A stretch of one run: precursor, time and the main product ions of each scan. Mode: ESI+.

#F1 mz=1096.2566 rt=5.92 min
153.0181 -> 51.07
215.1399 -> 5.13
277.0342 -> 43.75
289.0343 -> 100.00
291.0456 -> 5.77
303.0132 -> 20.61
336.2653 -> 6.40
336.3106 -> 13.76
385.1277 -> 30.42
395.1130 -> 5.78
413.1247 -> 20.28
745.8885 -> 7.40
772.9746 -> 6.29
905.5303 -> 6.72

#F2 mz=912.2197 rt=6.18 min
64.9953 -> 4.81
70.9791 -> 4.82
92.0089 -> 5.41
277.0348 -> 37.45
289.0338 -> 100.00
298.1207 -> 6.13
303.0129 -> 39.58
321.0210 -> 6.41
336.2589 -> 8.07
336.2980 -> 17.53
385.1288 -> 19.41
471.5464 -> 6.17
513.5375 -> 8.70
552.6112 -> 6.60
745.9006 -> 7.09
748.4331 -> 6.92
763.4194 -> 6.10

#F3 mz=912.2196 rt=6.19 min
112.1066 -> 4.12
192.2416 -> 4.64
277.0341 -> 45.07
289.0022 -> 5.91
289.0340 -> 100.00
289.0645 -> 6.65
303.0144 -> 27.86
303.0433 -> 4.78
315.0135 -> 10.06
336.2910 -> 7.57
336.3297 -> 7.59
385.1307 -> 10.06
387.1441 -> 11.08
413.1241 -> 9.41

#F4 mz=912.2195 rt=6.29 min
71.0084 -> 3.23
83.0142 -> 3.56
112.8578 -> 3.62
277.0344 -> 36.28
289.0343 -> 100.00
303.0133 -> 22.52
315.0132 -> 6.63
378.7972 -> 3.95
385.1282 -> 25.15
387.1419 -> 6.64
413.1235 -> 14.94

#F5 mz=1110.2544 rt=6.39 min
82.0757 -> 3.84
109.0286 -> 7.93
127.0389 -> 26.27
153.0182 -> 98.68
184.9777 -> 3.81
277.0340 -> 100.00
278.0364 -> 4.74
303.0351 -> 74.85
321.0216 -> 4.07
329.0090 -> 4.88
336.2043 -> 6.41
336.2462 -> 10.84
347.0193 -> 11.57
385.0562 -> 8.62
411.0403 -> 6.07
465.0855 -> 4.09
472.3940 -> 4.25

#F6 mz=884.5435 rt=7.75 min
473.1985 -> 3.17
474.2060 -> 3.31
506.2323 -> 2.16
517.2216 -> 2.67
530.2321 -> 2.67
533.2170 -> 16.47
534.2240 -> 7.95
545.2183 -> 30.62
546.2241 -> 3.66
547.2336 -> 17.80
548.2370 -> 9.56
562.2568 -> 6.62
573.2129 -> 1.67
574.2219 -> 3.55
579.2618 -> 1.94
580.2642 -> 1.93
593.2715 -> 1.44
594.2809 -> 2.19
605.2391 -> 32.32
606.2461 -> 29.47
607.2542 -> 17.13
608.2581 -> 13.55
852.5170 -> 7.29
856.5412 -> 3.31
884.5432 -> 100.00

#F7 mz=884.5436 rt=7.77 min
473.1970 -> 2.82
474.2051 -> 2.61
506.2310 -> 2.74
517.2234 -> 3.34
530.2324 -> 1.89
533.2175 -> 16.20
534.2239 -> 7.75
545.2181 -> 32.93
546.2257 -> 2.84
547.2340 -> 15.32
548.2370 -> 7.07
562.2573 -> 6.59
573.2108 -> 1.83
574.2198 -> 4.29
579.2576 -> 1.36
580.2601 -> 1.07
594.2812 -> 1.58
605.2394 -> 33.72
606.2460 -> 28.15
607.2543 -> 14.67
608.2574 -> 10.80
852.5182 -> 6.15
856.5420 -> 2.86
884.5431 -> 100.00

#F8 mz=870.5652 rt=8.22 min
459.2177 -> 3.70
460.2250 -> 2.24
492.2531 -> 2.99
505.2221 -> 1.23
516.2514 -> 1.24
519.2386 -> 12.17
520.2459 -> 9.14
531.2391 -> 13.90
532.2448 -> 1.16
533.2538 -> 7.78
534.2576 -> 1.79
548.2785 -> 6.05
560.2401 -> 1.75
591.2599 -> 10.46
592.2674 -> 26.39
593.2745 -> 7.03
594.2784 -> 4.56
810.5405 -> 0.80
838.5422 -> 3.11
870.5638 -> 100.00

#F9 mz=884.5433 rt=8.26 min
473.1947 -> 3.07
474.2032 -> 3.16
506.2275 -> 2.59
517.2233 -> 3.37
530.2306 -> 2.59
533.2160 -> 16.41
534.2247 -> 7.69
545.2178 -> 31.25
546.2231 -> 3.27
547.2335 -> 17.27
548.2344 -> 8.86
562.2583 -> 5.63
573.2151 -> 1.86
574.2220 -> 4.22
580.2646 -> 1.30
592.2646 -> 1.58
593.2733 -> 3.24
594.2782 -> 2.73
605.2387 -> 34.79
606.2459 -> 27.39
607.2537 -> 14.29
608.2584 -> 11.41
852.5181 -> 5.15
856.5479 -> 2.41
884.5439 -> 100.00

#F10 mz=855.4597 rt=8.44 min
201.0073 -> 4.13
264.9682 -> 9.78
282.9790 -> 24.66
300.9900 -> 22.47
313.2733 -> 15.54
317.1787 -> 11.92
335.1916 -> 3.88
335.2584 -> 13.77
341.0228 -> 4.38
359.0323 -> 2.49
369.2332 -> 2.36
577.2351 -> 75.39
595.2463 -> 19.19
599.2192 -> 77.34
617.2281 -> 10.13
618.2650 -> 4.78
855.4589 -> 100.00

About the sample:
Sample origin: Medinilla magnifica
Instrument: Orbitrap Fusion
Material: leaf
Setting: botanical garden, adult live plants
Title: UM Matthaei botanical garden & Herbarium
